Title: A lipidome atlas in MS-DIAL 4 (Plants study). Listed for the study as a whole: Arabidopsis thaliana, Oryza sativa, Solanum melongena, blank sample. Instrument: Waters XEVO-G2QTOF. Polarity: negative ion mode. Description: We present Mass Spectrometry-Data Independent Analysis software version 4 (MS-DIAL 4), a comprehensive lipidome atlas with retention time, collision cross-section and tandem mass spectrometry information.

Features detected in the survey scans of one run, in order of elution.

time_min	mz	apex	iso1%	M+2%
2.52	144.881	5.1e2	-	-
2.52	768.451	3.5e2	-	-
2.52	671.460	3.4e2	-	-
2.52	259.814	2.9e2	-	-
2.53	691.454	3.7e2	-	-
2.53	664.426	5.2e2	-	-
2.53	159.980	4.8e2	-	-
2.54	638.391	3.1e2	-	-
2.54	200.862	2.5e2	-	-
2.55	693.466	2.7e2	-	-
2.55	253.216	2.6e2	-	-
2.55	720.403	2.4e2	-	-
2.55	857.542	2.8e2	-	-
2.55	662.408	2.5e2	-	-
2.55	690.419	2.4e2	-	-
2.56	145.926	4.1e2	-	-
2.56	148.054	3.7e2	-	-
2.57	873.538	3.1e2	-	-
2.57	239.907	2.4e2	-	-
2.57	636.395	6.8e2	-	-
2.57	873.521	3.7e2	-	-
2.57	110.035	3.0e2	-	-
2.58	691.429	6.7e2	-	-
2.58	231.930	2.6e2	-	-
2.58	872.532	6.1e2	-	-
2.58	106.042	2.7e2	-	-
2.59	750.451	5.8e2	-	-
2.59	322.713	3.3e2	-	-
2.59	320.717	2.6e2	-	-
2.59	823.461	5.3e2	-	-
2.60	760.255	2.8e2	-	-
2.61	775.456	5.7e2	-	-
2.61	129.939	3.5e2	-	-
2.62	916.550	6.0e2	-	-
2.62	259.819	3.0e2	-	-
2.62	134.036	3.3e2	-	-
2.62	480.148	2.5e2	-	-
2.63	199.804	3.7e2	-	-
2.64	142.880	3.1e2	-	-
2.64	1146.980	2.8e2	149	-
2.64	447.353	2.7e2	-	-
2.64	177.901	2.4e2	-	-
2.65	106.042	4.1e2	-	-
2.65	150.067	3.3e2	-	-
2.65	102.932	2.6e2	-	-
2.66	734.458	3.8e2	-	-
2.66	259.817	5.0e2	-	-
2.66	200.860	4.0e2	-	-
2.66	231.939	2.8e2	-	-
2.67	919.449	4.4e2	-	-
2.67	795.446	3.8e2	-	-
2.67	122.036	2.6e2	-	-
2.68	921.456	6.1e2	93	-
2.68	777.480	5.5e2	-	-
2.68	858.541	5.3e2	-	-
2.68	148.050	4.8e2	-	-
2.68	937.456	4.7e2	-	-
2.68	136.053	3.1e2	-	-
2.68	142.883	3.0e2	-	-
2.68	828.510	2.6e2	-	-
2.68	886.353	2.3e2	-	-
2.69	442.071	5.7e2	-	-
2.69	425.162	5.5e2	-	-
2.69	840.483	4.8e2	-	-
2.69	400.134	4.5e2	-	-
2.69	937.475	4.0e2	-	-
2.69	116.932	3.7e2	-	-
2.69	810.506	2.9e2	-	-
2.70	221.843	6.3e2	-	-
2.70	195.812	5.4e2	-	-
2.70	559.473	5.3e2	-	-
2.70	875.464	4.8e2	63	-
2.70	642.395	4.4e2	-	-
2.70	806.482	3.8e2	-	-
2.71	427.159	5.3e2	-	-
2.71	761.485	4.8e2	63	-
2.71	759.459	3.5e2	-	-
2.71	822.465	3.0e2	-	-
2.71	860.453	3.0e2	-	-
2.72	136.049	5.2e2	-	-
2.72	691.413	2.6e2	-	-
2.73	101.936	5.4e2	-	-
2.73	116.929	5.4e2	-	-
2.73	795.433	2.6e2	-	-
2.73	231.929	2.4e2	-	-
2.74	635.388	3.6e2	-	-
2.74	848.536	2.8e2	-	-
2.75	646.422	4.5e2	-	-
2.75	110.037	3.8e2	-	-
2.75	1004.543	3.4e2	89	-
2.75	115.921	2.5e2	-	-
2.75	1030.553	2.4e2	-	-
2.75	838.518	6.0e2	-	-
2.76	987.546	4.4e2	87	-
2.76	322.718	2.7e2	-	-
2.76	142.882	4.5e2	-	-
2.76	937.458	3.0e2	-	-
2.77	822.475	3.1e2	-	-
2.77	855.495	2.5e2	-	-
2.77	854.526	4.0e2	-	-
2.78	197.810	4.2e2	-	-
2.78	797.470	6.4e2	-	-
2.78	199.805	3.5e2	-	-
2.79	921.470	5.1e2	-	-
2.79	805.475	4.4e2	-	-
2.79	874.545	4.2e2	-	-
2.79	856.532	3.9e2	-	-
2.79	848.519	3.3e2	-	-
2.79	799.470	6.3e2	-	-
2.79	813.472	3.6e2	-	-
2.79	695.467	3.5e2	-	-
2.79	919.541	3.4e2	-	-
2.79	197.807	6.4e2	-	-
2.79	800.491	3.8e2	-	-
2.79	847.495	3.7e2	-	-
2.79	831.482	3.5e2	72	-
2.79	399.932	2.6e2	-	-
2.80	922.457	2.9e2	-	-
2.80	838.537	5.4e2	77	-
2.80	858.445	4.7e2	72	-
2.80	918.566	4.2e2	-	-
2.80	829.478	3.1e2	-	-
2.80	818.453	2.9e2	-	-
2.80	124.050	2.4e2	-	-
2.81	838.526	5.9e2	71	-
2.81	831.494	5.9e2	-	-
2.81	144.878	2.8e2	-	-
2.82	828.476	3.2e2	-	-
2.82	755.451	2.8e2	-	-
2.82	187.942	2.3e2	-	-
2.82	822.527	3.6e2	-	-
2.82	259.821	2.4e2	-	-
2.82	919.572	4.4e2	-	-
2.82	199.802	3.7e2	-	-
2.82	401.936	3.1e2	-	-
2.82	760.254	2.7e2	-	-
2.84	197.810	6.9e2	-	-
2.84	223.841	2.6e2	-	-
2.84	773.463	4.4e2	-	-
2.84	850.547	3.0e2	-	-
2.84	921.480	4.1e2	-	-
2.84	825.479	3.1e2	-	-
2.85	797.465	4.9e2	-	-
2.85	704.401	3.4e2	-	-
2.85	830.528	6.0e2	-	-
2.85	929.590	2.7e2	-	-
2.86	200.858	6.6e2	-	-
2.87	106.041	5.1e2	-	-
2.87	136.055	2.4e2	-	-
2.87	299.864	3.1e2	-	-
2.87	102.931	2.8e2	-	-
2.87	134.036	2.4e2	-	-
2.87	691.437	2.4e2	-	-
2.88	805.473	4.2e2	-	-
2.89	690.429	2.4e2	-	-
2.89	945.584	6.7e2	-	-
2.89	320.717	3.4e2	-	-
2.90	159.978	5.7e2	-	-
2.90	195.810	4.6e2	-	-
2.90	797.468	4.5e2	-	-
2.90	921.484	2.9e2	-	-
2.90	671.467	2.4e2	-	-
2.90	825.486	4.1e2	-	-
2.90	809.508	4.1e2	-	-
2.90	882.556	3.9e2	-	-
2.90	142.883	3.2e2	-	-
2.90	798.461	3.0e2	-	-
2.90	116.926	3.0e2	-	-
2.90	645.421	2.5e2	-	-
2.90	101.934	6.1e2	-	-
2.90	973.581	6.0e2	-	-
2.90	775.482	2.8e2	-	-
2.90	908.523	2.6e2	-	-
2.90	416.071	2.5e2	-	-
2.91	810.503	4.7e2	-	-
2.91	838.521	3.8e2	-	-
2.91	830.509	3.4e2	-	-
2.91	759.483	3.4e2	-	-
2.92	376.124	4.0e2	-	-
2.92	924.517	3.2e2	-	-
2.92	177.904	2.4e2	-	-
2.93	954.501	6.2e2	-	-
2.93	823.520	4.0e2	-	-
2.93	259.817	3.7e2	-	-
2.93	476.085	3.5e2	-	-
2.93	989.579	3.4e2	-	-
2.93	859.539	2.9e2	-	-
2.93	148.052	2.7e2	-	-
2.94	384.163	6.8e2	-	-
2.94	353.308	4.4e2	-	-
2.94	221.842	6.5e2	-	-
2.94	997.554	3.0e2	-	-
2.94	760.470	2.6e2	-	-
2.95	136.053	4.3e2	-	-
2.95	806.514	3.3e2	-	-
2.95	121.039	2.5e2	-	-
2.95	322.717	2.5e2	-	-
2.95	887.472	2.4e2	-	-
2.96	199.803	4.2e2	-	-
2.96	1597.850	2.7e2	-	-
